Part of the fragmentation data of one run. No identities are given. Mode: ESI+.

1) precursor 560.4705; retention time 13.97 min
560.468 = 999, 121.099 = 88, 163.141 = 73, 180.969 = 73, 261.097 = 68, 280.258 = 66, 558.340 = 65, 242.903 = 64, 124.081 = 63, 184.003 = 63, 419.212 = 63, 312.209 = 61, 293.198 = 59, 278.225 = 57, 348.107 = 57, 323.195 = 56, 346.203 = 54, 226.980 = 53, 252.043 = 53, 166.087 = 52, 183.031 = 52, 307.096 = 52, 551.793 = 51, 477.273 = 50, 557.403 = 49, 262.242 = 46, 310.957 = 46, 409.103 = 46

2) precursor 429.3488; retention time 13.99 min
165.083 = 999, 166.088 = 284, 177.082 = 259, 164.077 = 222, 163.105 = 220, 175.104 = 180, 191.096 = 180, 187.096 = 164, 205.118 = 152, 219.131 = 143, 427.370 = 137, 135.073 = 132, 275.191 = 117, 178.082 = 113, 427.317 = 110, 215.137 = 107, 429.355 = 103, 411.347 = 97, 165.118 = 93, 189.085 = 92, 124.086 = 90, 177.131 = 87, 262.171 = 87, 131.084 = 84, 149.089 = 84, 234.155 = 84, 384.358 = 84, 233.140 = 82

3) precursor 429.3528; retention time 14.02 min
165.083 = 999, 163.105 = 195, 166.085 = 153, 205.113 = 147, 149.087 = 139, 191.099 = 128, 177.084 = 120, 429.351 = 110, 160.086 = 98, 164.074 = 85, 175.106 = 83, 137.087 = 82, 204.099 = 79, 186.102 = 75, 427.285 = 64, 303.217 = 58, 105.030 = 53, 131.084 = 51, 151.080 = 51, 174.089 = 51, 104.074 = 51, 249.177 = 51, 247.157 = 49, 343.061 = 48, 173.089 = 47, 233.144 = 47, 275.171 = 47, 275.194 = 47

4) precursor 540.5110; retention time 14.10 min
264.258 = 999, 284.281 = 373, 522.500 = 325, 265.261 = 225, 256.252 = 195, 266.271 = 183, 282.267 = 147, 252.258 = 116, 523.505 = 109, 285.289 = 80, 302.290 = 56, 253.261 = 50, 257.255 = 44, 283.269 = 40, 254.272 = 35, 524.506 = 27, 267.274 = 26, 109.093 = 22, 520.489 = 21, 107.080 = 21

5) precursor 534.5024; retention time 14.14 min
264.258 = 999, 282.266 = 245, 363.157 = 149, 252.260 = 106, 175.101 = 62, 289.104 = 58, 265.252 = 57, 282.337 = 57, 107.964 = 53, 268.269 = 52, 271.240 = 52, 180.960 = 51, 194.166 = 50, 266.741 = 50, 377.160 = 50, 161.088 = 49, 307.097 = 49, 169.021 = 47, 139.028 = 46, 363.228 = 46, 409.160 = 45, 426.767 = 45, 235.092 = 45, 278.274 = 45, 236.217 = 44, 338.290 = 43, 308.101 = 42, 109.098 = 41

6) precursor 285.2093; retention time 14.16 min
285.211 = 999, 115.962 = 264, 227.137 = 236, 230.856 = 223, 175.115 = 217, 183.108 = 198, 203.136 = 195, 137.134 = 183, 147.108 = 181, 119.077 = 178, 135.105 = 178, 162.096 = 172, 143.078 = 168, 157.091 = 148, 179.144 = 148, 109.098 = 140, 149.093 = 137, 191.181 = 137, 173.132 = 135, 238.869 = 135, 156.089 = 131, 147.077 = 127, 225.065 = 127, 283.191 = 127, 145.095 = 125, 174.857 = 125, 208.110 = 125, 80.105 = 123

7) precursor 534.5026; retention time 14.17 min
264.256 = 999, 282.272 = 185, 252.258 = 129, 162.917 = 95, 278.869 = 87, 113.052 = 84, 137.057 = 76, 363.155 = 75, 251.040 = 73, 203.168 = 72, 169.025 = 69, 137.090 = 68, 233.082 = 68, 335.128 = 68, 196.971 = 67, 211.207 = 67, 307.253 = 67, 409.159 = 67, 114.979 = 66, 395.340 = 64, 420.219 = 64, 245.114 = 62, 336.779 = 62, 196.996 = 61, 402.673 = 61, 531.373 = 61, 149.029 = 59, 253.243 = 59

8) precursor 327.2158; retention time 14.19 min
327.217 = 999, 125.092 = 123, 325.202 = 122, 232.855 = 89, 231.126 = 88, 107.086 = 85, 236.888 = 83, 202.853 = 82, 218.888 = 80, 165.966 = 78, 204.843 = 76, 256.254 = 71, 325.320 = 71, 215.893 = 69, 325.160 = 69, 213.876 = 68, 183.111 = 67, 217.901 = 67, 220.861 = 67, 271.061 = 66, 137.092 = 65, 227.118 = 65, 307.250 = 65, 309.197 = 65, 171.109 = 63, 192.864 = 63, 118.962 = 62, 241.156 = 62

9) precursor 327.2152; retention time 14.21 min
327.215 = 999, 220.857 = 140, 212.144 = 113, 325.242 = 112, 214.088 = 107, 217.874 = 107, 209.123 = 105, 197.082 = 104, 283.148 = 104, 209.074 = 99, 225.082 = 99, 229.108 = 99, 284.278 = 99, 213.080 = 97, 221.116 = 97, 153.116 = 95, 230.885 = 95, 285.217 = 95, 179.072 = 94, 265.101 = 90, 307.207 = 90, 211.143 = 85, 235.886 = 84, 256.254 = 82, 325.156 = 82, 243.048 = 80, 246.154 = 80, 325.208 = 80

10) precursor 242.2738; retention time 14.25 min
242.276 = 999, 142.152 = 263, 160.084 = 144, 144.045 = 138, 207.127 = 132, 189.160 = 130, 127.042 = 113, 115.007 = 111, 155.043 = 111, 165.078 = 111, 184.198 = 111, 230.150 = 107, 187.219 = 103, 111.032 = 101, 130.155 = 97, 229.884 = 97, 217.123 = 95, 102.011 = 93, 128.048 = 93, 183.067 = 91, 200.034 = 91, 158.067 = 89, 223.082 = 89, 177.114 = 87, 201.062 = 85, 188.150 = 83, 200.138 = 83, 202.126 = 83

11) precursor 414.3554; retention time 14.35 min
414.355 = 999, 395.266 = 124, 172.108 = 102, 116.047 = 99, 398.314 = 90, 257.178 = 71, 412.163 = 61, 229.970 = 60, 398.267 = 59, 209.121 = 58, 368.140 = 58, 244.162 = 56, 395.234 = 55, 399.327 = 55, 179.989 = 54, 119.086 = 53, 220.024 = 53, 129.049 = 52, 210.924 = 52, 277.225 = 49, 352.196 = 48, 109.059 = 47, 190.893 = 47, 270.204 = 47, 301.123 = 46, 246.180 = 45, 258.183 = 45, 331.319 = 45

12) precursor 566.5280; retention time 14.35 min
264.258 = 999, 265.262 = 328, 252.255 = 260, 282.267 = 255, 236.228 = 106, 283.273 = 89, 284.281 = 81, 548.516 = 68, 253.262 = 61, 285.285 = 59, 137.141 = 40, 530.507 = 38, 97.070 = 34, 86.012 = 33, 314.974 = 32, 107.083 = 31, 135.109 = 31, 285.218 = 30, 167.066 = 30, 201.125 = 29, 262.945 = 29, 282.339 = 29, 178.122 = 28, 267.256 = 28, 179.930 = 27, 237.230 = 27, 262.140 = 27, 286.290 = 27

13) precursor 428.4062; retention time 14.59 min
428.406 = 999, 412.398 = 150, 425.310 = 150, 246.184 = 131, 135.070 = 122, 187.015 = 117, 199.993 = 100, 150.989 = 98, 220.113 = 92, 357.223 = 89, 163.159 = 86, 338.389 = 86, 190.920 = 84, 311.197 = 83, 335.156 = 80, 426.387 = 80, 208.151 = 76, 216.129 = 76, 173.126 = 75, 303.243 = 75, 132.113 = 72, 163.116 = 72, 339.365 = 72, 413.424 = 72, 114.097 = 70, 271.119 = 70, 117.964 = 69, 350.340 = 69

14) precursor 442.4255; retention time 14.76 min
442.425 = 999, 190.907 = 145, 395.303 = 141, 183.041 = 127, 126.834 = 124, 245.213 = 118, 251.179 = 118, 177.104 = 116, 237.113 = 111, 183.111 = 109, 341.189 = 98, 273.084 = 97, 373.270 = 97, 242.169 = 93, 335.187 = 93, 184.904 = 90, 199.075 = 90, 189.175 = 82, 191.911 = 82, 438.290 = 79, 439.501 = 75, 299.178 = 73, 412.379 = 73, 426.358 = 73, 203.143 = 72, 261.853 = 70, 373.174 = 70, 175.023 = 64

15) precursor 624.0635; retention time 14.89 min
622.060 = 999, 540.033 = 139, 558.045 = 78, 478.012 = 67, 415.997 = 55, 456.009 = 53, 413.993 = 41, 393.987 = 34, 476.011 = 32, 559.055 = 31, 269.942 = 30, 351.988 = 28, 268.993 = 24, 290.939 = 24, 331.972 = 24, 479.018 = 24, 291.958 = 23, 416.971 = 22, 206.985 = 22, 353.972 = 21, 622.162 = 21, 248.990 = 21

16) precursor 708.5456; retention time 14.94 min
607.422 = 999, 663.484 = 910, 551.352 = 785, 495.291 = 711, 664.492 = 405, 552.355 = 355, 496.293 = 270, 608.427 = 223, 439.237 = 209, 665.499 = 204, 205.111 = 122, 587.557 = 114, 551.458 = 110, 666.517 = 100, 607.545 = 99, 210.141 = 97, 494.784 = 97, 701.966 = 95, 247.107 = 94, 553.471 = 94, 440.239 = 92, 497.301 = 92, 551.504 = 92, 213.003 = 89, 373.220 = 85, 286.039 = 82, 415.062 = 82, 440.209 = 80

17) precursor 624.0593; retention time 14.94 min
622.058 = 999, 540.027 = 160, 558.043 = 64, 478.014 = 51, 393.988 = 50, 413.996 = 48, 331.967 = 45, 624.068 = 39, 622.167 = 34, 456.008 = 31, 541.033 = 28, 415.990 = 27, 247.948 = 25, 269.956 = 24, 353.983 = 21, 621.881 = 21

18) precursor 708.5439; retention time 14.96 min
551.354 = 999, 607.420 = 793, 495.288 = 787, 663.483 = 776, 664.487 = 484, 552.357 = 341, 608.427 = 339, 439.221 = 273, 496.291 = 209, 609.429 = 157, 440.227 = 124, 665.483 = 105, 497.284 = 100, 383.161 = 96, 255.079 = 59, 664.602 = 54, 554.356 = 53, 708.554 = 50, 553.359 = 47, 297.183 = 46, 509.600 = 46, 607.640 = 45, 490.874 = 44, 231.998 = 44, 606.705 = 43, 452.968 = 42, 387.083 = 41, 611.927 = 41

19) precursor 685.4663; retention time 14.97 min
685.467 = 999, 683.464 = 81, 487.752 = 67, 285.189 = 57, 453.349 = 53, 519.306 = 51, 661.129 = 50, 205.120 = 49, 443.173 = 43, 514.385 = 40, 650.627 = 39, 609.410 = 38, 366.131 = 35, 665.502 = 34, 497.284 = 33, 525.189 = 33, 534.390 = 33, 682.199 = 33, 639.430 = 31, 683.383 = 28, 396.450 = 24

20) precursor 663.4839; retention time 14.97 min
495.288 = 999, 551.357 = 527, 607.427 = 298, 496.286 = 278, 439.213 = 251, 439.231 = 185, 552.350 = 178, 440.233 = 124, 191.113 = 117, 247.220 = 111, 608.412 = 111, 327.107 = 109, 661.505 = 106, 117.059 = 102, 491.319 = 100, 193.130 = 95, 301.071 = 93, 363.193 = 93, 191.157 = 91, 615.126 = 91, 607.493 = 88, 497.272 = 86, 383.142 = 84, 557.444 = 82, 551.427 = 81, 481.822 = 77, 497.321 = 77, 264.278 = 74

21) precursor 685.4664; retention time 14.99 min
685.469 = 999, 683.473 = 79, 680.975 = 76, 487.358 = 66, 677.121 = 65, 401.207 = 57, 554.393 = 56, 266.879 = 52, 617.549 = 52, 513.219 = 51, 562.218 = 50, 353.160 = 49, 160.206 = 47, 449.274 = 47, 608.415 = 47, 301.099 = 46, 415.146 = 46, 268.841 = 45, 668.495 = 45, 609.749 = 41, 279.113 = 40, 595.549 = 39, 678.046 = 39, 551.378 = 36, 681.203 = 36, 488.218 = 35, 553.358 = 35, 497.308 = 34

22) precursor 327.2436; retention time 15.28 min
327.241 = 999, 325.225 = 211, 233.920 = 128, 212.884 = 127, 105.072 = 102, 245.896 = 95, 173.100 = 91, 233.072 = 88, 269.186 = 83, 98.989 = 81, 243.147 = 81, 228.898 = 80, 155.061 = 77, 220.917 = 77, 167.083 = 76, 238.907 = 76, 120.978 = 73, 230.979 = 73, 240.162 = 73, 162.150 = 72, 192.884 = 72, 215.902 = 69, 261.907 = 69, 281.208 = 69, 265.144 = 67, 93.039 = 66, 234.883 = 66, 251.929 = 66

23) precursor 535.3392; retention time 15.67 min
535.340 = 999, 158.967 = 146, 301.216 = 146, 477.265 = 138, 139.129 = 123, 264.157 = 119, 319.815 = 119, 75.990 = 117, 361.794 = 117, 221.129 = 113, 533.274 = 113, 264.269 = 111, 506.186 = 108, 175.156 = 106, 263.111 = 106, 371.242 = 102, 397.188 = 102, 478.190 = 102, 175.020 = 100, 177.109 = 100, 276.851 = 100, 489.141 = 98, 271.090 = 96, 379.786 = 96, 399.076 = 96, 111.044 = 94, 135.059 = 94, 214.083 = 92

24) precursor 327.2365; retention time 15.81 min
327.233 = 999, 215.898 = 244, 142.079 = 141, 233.906 = 122, 240.156 = 122, 158.968 = 120, 210.882 = 119, 137.068 = 112, 175.002 = 112, 180.095 = 108, 242.865 = 105, 181.172 = 103, 283.216 = 103, 143.100 = 100, 159.126 = 100, 325.267 = 100, 213.140 = 98, 151.113 = 96, 173.093 = 96, 269.976 = 95, 184.956 = 91, 194.897 = 91, 149.031 = 89, 176.145 = 89, 220.014 = 89, 199.879 = 88, 203.901 = 88, 255.211 = 88

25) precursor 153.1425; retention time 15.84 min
153.142 = 999, 125.109 = 164, 96.083 = 125, 111.090 = 90, 134.096 = 80, 109.078 = 67, 148.154 = 67, 93.946 = 60, 76.926 = 59, 135.032 = 56, 123.087 = 52, 125.082 = 52, 142.155 = 48, 138.124 = 47, 127.109 = 44, 151.125 = 43

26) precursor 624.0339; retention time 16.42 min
622.029 = 999, 540.005 = 156, 477.988 = 54, 558.014 = 47, 475.991 = 34, 393.970 = 32, 455.990 = 29, 541.015 = 25, 624.033 = 25

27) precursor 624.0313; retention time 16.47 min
622.029 = 999, 540.006 = 138, 477.990 = 68, 558.014 = 50, 393.971 = 37, 475.993 = 34, 413.976 = 31, 624.034 = 27, 415.973 = 25, 455.986 = 23, 331.953 = 22

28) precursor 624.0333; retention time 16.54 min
622.029 = 999, 540.006 = 174, 477.989 = 58, 558.019 = 55, 393.970 = 43, 475.995 = 32, 624.034 = 29, 455.986 = 26, 413.978 = 24, 541.007 = 24, 415.970 = 22

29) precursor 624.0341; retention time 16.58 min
622.029 = 999, 540.005 = 144, 477.988 = 54, 558.017 = 49, 393.970 = 37, 475.994 = 34, 413.975 = 32, 624.033 = 31, 415.971 = 30, 455.986 = 27, 331.952 = 21, 541.011 = 21

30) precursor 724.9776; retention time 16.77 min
701.963 = 999, 703.965 = 328, 602.013 = 140, 713.954 = 139, 702.959 = 124, 683.951 = 120, 711.953 = 97, 582.020 = 78, 245.086 = 77, 601.931 = 70, 104.055 = 67, 637.939 = 67, 681.965 = 66, 650.250 = 64, 178.059 = 61, 500.679 = 61, 534.883 = 61, 548.381 = 60, 569.699 = 60, 622.025 = 60, 644.580 = 59, 724.984 = 57, 185.883 = 56, 635.162 = 56, 720.073 = 56, 502.719 = 55, 248.913 = 55, 200.131 = 54

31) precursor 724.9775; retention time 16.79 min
701.958 = 999, 703.951 = 518, 713.955 = 264, 681.958 = 210, 702.969 = 210, 704.034 = 203, 582.016 = 189, 711.947 = 182, 637.952 = 181, 683.945 = 152, 622.031 = 148, 202.893 = 147, 704.955 = 145, 712.951 = 142, 173.071 = 122, 254.996 = 121, 336.804 = 118, 574.000 = 108, 350.194 = 107, 685.938 = 107, 367.384 = 104, 455.135 = 104, 486.201 = 104, 185.948 = 102, 313.192 = 102, 500.168 = 101, 536.226 = 101, 664.953 = 101

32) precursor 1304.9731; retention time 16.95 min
701.956 = 999, 703.958 = 511, 704.955 = 199, 702.960 = 153, 683.946 = 150, 713.951 = 140, 1304.987 = 119, 711.948 = 90, 1184.162 = 83, 622.027 = 81, 703.039 = 72, 712.944 = 71, 702.061 = 67, 682.005 = 62, 582.105 = 60, 722.950 = 58, 376.855 = 58, 661.940 = 58, 685.983 = 58, 296.903 = 57, 381.814 = 57, 172.864 = 56, 532.408 = 55, 553.312 = 54, 703.426 = 54, 246.872 = 53, 519.067 = 53, 555.934 = 53

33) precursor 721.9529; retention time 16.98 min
701.957 = 999, 711.958 = 285, 622.040 = 232, 582.022 = 203, 712.969 = 191, 681.952 = 181, 328.912 = 157, 703.948 = 155, 602.040 = 149, 712.380 = 149, 102.126 = 146, 643.997 = 142, 599.041 = 140, 616.254 = 140, 202.977 = 138, 648.396 = 138, 554.819 = 136, 663.948 = 136, 318.787 = 132, 278.179 = 128, 430.768 = 126, 548.255 = 126, 498.848 = 124, 150.936 = 122, 575.840 = 120, 248.979 = 118, 414.954 = 118, 417.091 = 118

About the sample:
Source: Homo sapiens
Instrument: maXis
Study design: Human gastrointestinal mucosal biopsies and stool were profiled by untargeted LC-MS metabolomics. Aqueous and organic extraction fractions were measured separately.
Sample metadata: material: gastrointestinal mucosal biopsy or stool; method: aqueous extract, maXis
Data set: Human dataset
